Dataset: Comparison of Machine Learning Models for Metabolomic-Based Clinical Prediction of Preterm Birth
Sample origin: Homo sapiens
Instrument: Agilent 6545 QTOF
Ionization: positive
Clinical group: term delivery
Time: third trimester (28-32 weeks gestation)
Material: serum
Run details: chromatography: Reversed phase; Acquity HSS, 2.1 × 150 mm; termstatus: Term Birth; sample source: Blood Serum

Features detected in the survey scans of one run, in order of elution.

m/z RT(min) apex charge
586.502 13.14 8.0e2 1
180.138 13.14 4.1e2 -
203.931 13.17 3.3e2 -
388.210 13.18 3.1e2 -
460.268 13.21 4.8e2 -
504.322 13.23 3.7e2 -
80.940 13.26 3.2e2 -
254.247 13.31 3.4e2 -
124.087 13.33 9.5e2 -
123.964 13.34 3.5e2 -
203.931 13.37 3.5e2 -
91.504 13.37 3.0e2 -
80.940 13.39 3.2e2 -
563.427 13.40 5.3e2 -
460.268 13.43 3.5e2 -
708.509 13.44 3.0e2 -
111.020 13.49 4.2e2 -
90.976 13.50 3.4e2 -
103.955 13.54 1.7e3 -
388.210 13.54 3.2e2 -
352.895 13.55 3.3e2 -
203.931 13.56 3.1e2 -
117.979 13.60 3.4e2 -
90.976 13.61 3.6e2 -
337.104 13.62 3.3e2 -
460.268 13.68 3.1e2 -
80.940 13.70 4.0e2 -
130.159 13.73 4.1e2 -
460.268 13.73 3.6e2 -
122.096 13.74 4.8e2 -
254.247 13.75 3.0e2 -
80.940 13.76 3.2e2 -
365.135 13.77 9.5e2 -
298.345 13.77 3.1e2 -
203.931 13.77 3.1e2 -
337.104 13.79 4.6e2 -
495.567 13.84 3.1e2 -
101.070 13.84 3.0e2 -
494.565 13.86 7.8e2 -
123.964 13.91 4.1e2 -
274.273 13.91 3.1e2 -
247.167 13.93 4.5e2 -
254.247 13.94 3.2e2 -
121.966 13.96 7.2e2 -
633.148 13.99 3.3e2 -
522.596 14.02 1.5e3 -
145.985 14.02 3.9e2 -
77.940 14.02 3.4e2 -
352.895 14.02 3.1e2 -
188.978 14.04 3.2e2 -
123.964 14.07 3.0e2 -
424.253 14.07 6.7e2 -
639.456 14.07 3.5e2 -
203.931 14.07 3.3e2 -
617.473 14.08 1.6e3 1
425.246 14.08 8.9e2 -
519.400 14.08 8.0e2 -
90.976 14.08 3.8e2 -
382.224 14.08 5.7e2 -
542.476 14.08 4.1e2 -
640.549 14.08 4.1e2 -
274.273 14.09 4.1e2 -
708.509 14.09 4.1e2 -
388.210 14.09 3.1e2 -
460.268 14.10 4.8e2 -
180.138 14.10 4.1e2 -
80.940 14.12 3.1e2 -
254.247 14.13 4.1e2 -
102.956 14.15 3.4e2 -
123.964 14.21 3.2e2 -
117.960 14.22 3.7e2 -
254.247 14.23 3.0e2 -
90.976 14.24 3.1e2 -
247.167 14.25 3.4e2 -
80.940 14.26 3.4e2 -
102.956 14.30 3.3e2 -
294.938 14.31 4.2e2 -
523.599 14.33 6.3e2 -
338.340 14.33 3.7e2 -
203.931 14.33 3.7e2 -
145.985 14.35 3.9e2 -
101.964 14.35 3.1e2 -
77.940 14.38 3.2e2 -
80.940 14.39 3.0e2 -
436.341 14.40 6.8e2 -
274.273 14.40 3.3e2 -
413.265 14.40 1.9e3 1
90.976 14.42 3.6e2 -
102.956 14.43 3.4e2 -
460.269 14.46 3.3e2 -
393.296 14.46 1.1e3 -
102.956 14.48 3.2e2 -
180.138 14.52 3.5e2 -
553.388 14.52 3.7e2 -
284.114 14.54 6.4e2 -
629.233 14.55 8.4e2 1
283.107 14.55 4.8e2 -
299.138 14.56 7.8e2 -
414.326 14.56 4.9e2 -
607.251 14.56 5.5e2 -
641.189 14.57 3.1e2 -
584.261 14.57 7.4e2 -
708.510 14.57 3.3e2 -
226.217 14.58 3.1e2 -
123.964 14.58 3.5e2 -
388.210 14.60 3.1e2 -
240.233 14.62 3.3e2 -
254.247 14.62 4.0e2 -
274.273 14.66 4.0e2 -
460.269 14.67 3.7e2 -
70.991 14.67 3.4e2 -
80.939 14.67 3.0e2 -
226.217 14.68 3.1e2 -
642.565 14.68 3.6e2 -
584.261 14.69 3.4e2 -
118.086 14.72 3.7e2 -
130.159 14.72 3.7e2 -
296.294 14.72 3.0e2 -
286.906 14.73 7.8e2 -
119.974 14.73 4.7e2 -
118.967 14.73 1.5e3 -
117.979 14.73 1.2e3 -
245.880 14.73 8.8e2 -
188.979 14.73 6.8e2 -
116.952 14.74 7.1e2 -
100.075 14.74 4.0e2 -
99.512 14.74 3.9e2 -
93.503 14.74 3.2e2 -
284.910 14.74 1.8e3 1
69.994 14.74 1.0e3 -
141.983 14.74 9.1e2 -
174.956 14.74 8.6e2 -
92.006 14.74 8.5e2 -
84.945 14.74 6.1e2 -
244.885 14.74 4.0e2 -
114.956 14.75 1.7e3 -
93.956 14.75 9.2e2 -
133.930 14.75 8.5e2 -
176.953 14.75 5.9e2 -
70.991 14.75 5.6e2 -
123.080 14.75 4.3e2 -
117.959 14.76 1.9e3 -
91.008 14.76 1.4e3 -
92.948 14.76 6.1e2 -
252.973 14.76 4.6e2 -
125.972 14.76 4.1e2 -
99.969 14.76 1.9e3 -
203.971 14.76 1.5e3 -
78.999 14.76 1.1e3 -
160.949 14.76 9.9e2 -
111.020 14.76 9.7e2 -
92.503 14.76 9.1e2 -
178.959 14.76 4.2e2 -
77.940 14.77 9.0e2 -
135.926 14.77 5.9e2 -
101.964 14.77 5.9e2 -
126.967 14.77 5.7e2 -
102.956 14.77 5.0e2 -
187.983 14.77 4.9e2 -
112.018 14.77 4.8e2 -
95.951 14.77 4.6e2 -
161.969 14.77 1.0e3 -
142.991 14.77 1.0e3 -
147.952 14.77 6.6e2 -
162.945 14.77 4.5e2 -
163.965 14.77 4.0e2 -
79.997 14.78 3.8e2 -
185.989 14.78 7.9e2 -
144.962 14.79 3.4e2 -
615.537 14.80 3.1e2 -
376.260 14.81 3.2e2 -
317.268 14.81 1.2e3 -
263.237 14.81 3.5e2 -
282.250 14.81 3.5e2 -
299.258 14.82 1.2e3 -
281.247 14.83 1.9e3 -
620.493 14.83 8.9e2 -
614.533 14.90 8.0e2 -
597.507 14.91 4.1e2 -
653.427 14.93 1.7e3 1
98.961 15.05 1.7e3 -
115.964 15.05 1.2e3 -
140.995 15.05 1.2e3 -
365.135 15.05 4.3e2 -
943.988 15.20 3.9e2 -
959.961 15.52 4.0e2 -
943.987 15.52 3.8e2 -
925.014 15.68 3.0e2 -
959.962 15.89 3.7e2 -
430.911 15.89 3.7e2 -
943.988 15.97 3.7e2 -
925.014 16.04 3.0e2 -
925.013 16.17 3.2e2 -
959.961 16.19 3.2e2 -
925.014 16.48 3.6e2 -
925.014 16.63 3.1e2 -
959.961 16.79 3.0e2 -
943.987 16.93 3.2e2 -
943.988 17.21 3.3e2 -
959.960 17.24 3.2e2 -
925.014 17.33 3.4e2 -
943.988 17.41 3.0e2 -
430.911 17.42 3.2e2 -
430.911 17.53 3.3e2 -
925.014 17.57 3.2e2 -
943.988 17.59 3.6e2 -
925.014 18.18 3.2e2 -
943.988 18.25 4.3e2 -
959.963 18.45 3.1e2 -
959.962 18.58 4.2e2 -
143.033 18.58 3.8e2 -
925.013 18.68 3.0e2 -
